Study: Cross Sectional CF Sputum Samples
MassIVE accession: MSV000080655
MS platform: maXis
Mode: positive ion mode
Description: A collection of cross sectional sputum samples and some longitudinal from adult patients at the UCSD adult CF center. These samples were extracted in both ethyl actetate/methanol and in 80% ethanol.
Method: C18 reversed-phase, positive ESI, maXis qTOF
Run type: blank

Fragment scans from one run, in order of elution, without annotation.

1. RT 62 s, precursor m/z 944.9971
> 50 %: m/z 941.8945 / 944.9860
10–50 %: m/z 301.1424 / 469.7505 / 578.9575 / 767.7774 / 798.7934 / 810.7603 / 813.8254 / 943.2006

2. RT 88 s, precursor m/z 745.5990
> 50 %: m/z 184.0731
10–50 %: m/z 105.0744 / 185.0767 / 284.1606 / 335.8949 / 504.2886
≤ 10 %: m/z 175.1483 / 301.0767 / 404.9646 / 745.5896

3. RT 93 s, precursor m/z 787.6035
> 50 %: m/z 184.0717
10–50 %: m/z 185.0758 / 605.5521
≤ 10 %: m/z 149.1323 / 182.9633 / 185.1127 / 342.3052 / 475.7849 / 666.4890 / 726.5529

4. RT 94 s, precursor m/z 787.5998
> 50 %: m/z 184.0717
10–50 %: m/z 605.5490 / 606.5466 / 726.5498
≤ 10 %: m/z 98.0595 / 196.8559 / 222.9012 / 337.2704 / 544.4924 / 673.0303

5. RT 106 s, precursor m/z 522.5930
> 50 %: m/z 522.5964
10–50 %: m/z 109.1001 / 124.0836 / 155.0080 / 176.0756 / 184.0727 / 337.1166 / 339.2864 / 391.2295 / 466.1724

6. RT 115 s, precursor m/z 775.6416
> 50 %: m/z 184.0724
10–50 %: m/z 185.0778
≤ 10 %: m/z 146.9867 / 157.1564 / 188.0316 / 377.0790 / 603.6630 / 631.6045 / 772.6192 / 773.6387

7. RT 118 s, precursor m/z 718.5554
> 50 %: m/z 184.0713
10–50 %: m/z 104.1096 / 133.0673 / 187.9171 / 228.0681 / 337.1047 / 354.9392 / 373.1900 / 448.0210 / 525.8533

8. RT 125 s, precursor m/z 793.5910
> 50 %: m/z 184.0728
10–50 %: m/z 146.9834 / 603.5123 / 605.5529 / 606.5467 / 733.5114 / 735.5417
≤ 10 %: m/z 383.2504 / 698.5340 / 736.5314

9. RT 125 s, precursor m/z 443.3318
> 50 %: m/z 443.3321
10–50 %: m/z 104.0076 / 121.0994 / 135.0009 / 180.1058 / 184.8903 / 216.0837 / 257.1142 / 317.1963 / 321.1420

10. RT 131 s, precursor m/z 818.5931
> 50 %: m/z 184.0731
10–50 %: m/z 216.9548 / 229.1441 / 258.1186 / 586.2027 / 697.5270 / 757.5186 / 759.5235 / 760.5416 / 816.5968

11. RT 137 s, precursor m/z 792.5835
> 50 %: m/z 184.0721
10–50 %: m/z 605.5424 / 653.5533 / 733.5205 / 792.5938
≤ 10 %: m/z 86.0940 / 98.9866 / 185.0750 / 339.2906 / 463.2201

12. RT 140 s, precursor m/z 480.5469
> 50 %: m/z 480.5488
10–50 %: m/z 89.0685 / 136.8312 / 179.1007 / 189.1314 / 191.0307 / 267.0929 / 341.7713 / 357.1292 / 446.2044

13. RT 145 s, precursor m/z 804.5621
> 50 %: m/z 184.0735
10–50 %: m/z 125.0000 / 146.9804 / 164.0106 / 183.8032 / 185.0778 / 385.1199 / 621.4760 / 625.5026 / 804.5620

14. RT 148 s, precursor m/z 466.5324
> 50 %: m/z 466.5322
10–50 %: m/z 184.8926
≤ 10 %: m/z 56.9949 / 95.0824 / 133.0857 / 162.0562 / 164.9336 / 233.1550 / 239.8285 / 300.0501

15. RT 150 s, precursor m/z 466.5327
> 50 %: m/z 466.5328
10–50 %: m/z 85.0990 / 135.0006 / 205.1158 / 212.1620 / 224.0273 / 233.9265 / 282.8153 / 283.1296 / 346.3998

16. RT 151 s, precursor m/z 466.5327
> 50 %: m/z 466.5345
10–50 %: m/z 80.9477 / 134.0175 / 135.0038 / 196.8613 / 261.1070 / 270.3193 / 277.9354 / 321.1590 / 407.0757

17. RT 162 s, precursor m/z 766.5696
> 50 %: m/z 184.0726
10–50 %: m/z 86.0995 / 146.9148 / 312.0026 / 359.8747 / 514.4645 / 708.5089 / 708.6158 / 709.4863 / 766.5750

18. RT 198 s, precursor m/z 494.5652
> 50 %: m/z 494.5608
10–50 %: m/z 176.0636 / 242.8482
≤ 10 %: m/z 106.0611 / 132.9850 / 185.8873 / 271.0459 / 309.0968 / 309.6646 / 424.7025

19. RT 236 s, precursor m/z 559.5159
> 50 %: m/z 559.5162
10–50 %: m/z 87.9763 / 147.0108 / 162.0465 / 178.0382 / 180.1265 / 181.9480 / 184.8868 / 226.9524 / 242.8514

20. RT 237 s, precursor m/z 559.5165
> 50 %: m/z 559.5170
≤ 10 %: m/z 160.0405 / 162.9989 / 190.0159 / 196.8642 / 203.8962 / 232.9758 / 344.8181 / 352.7966 / 504.1284
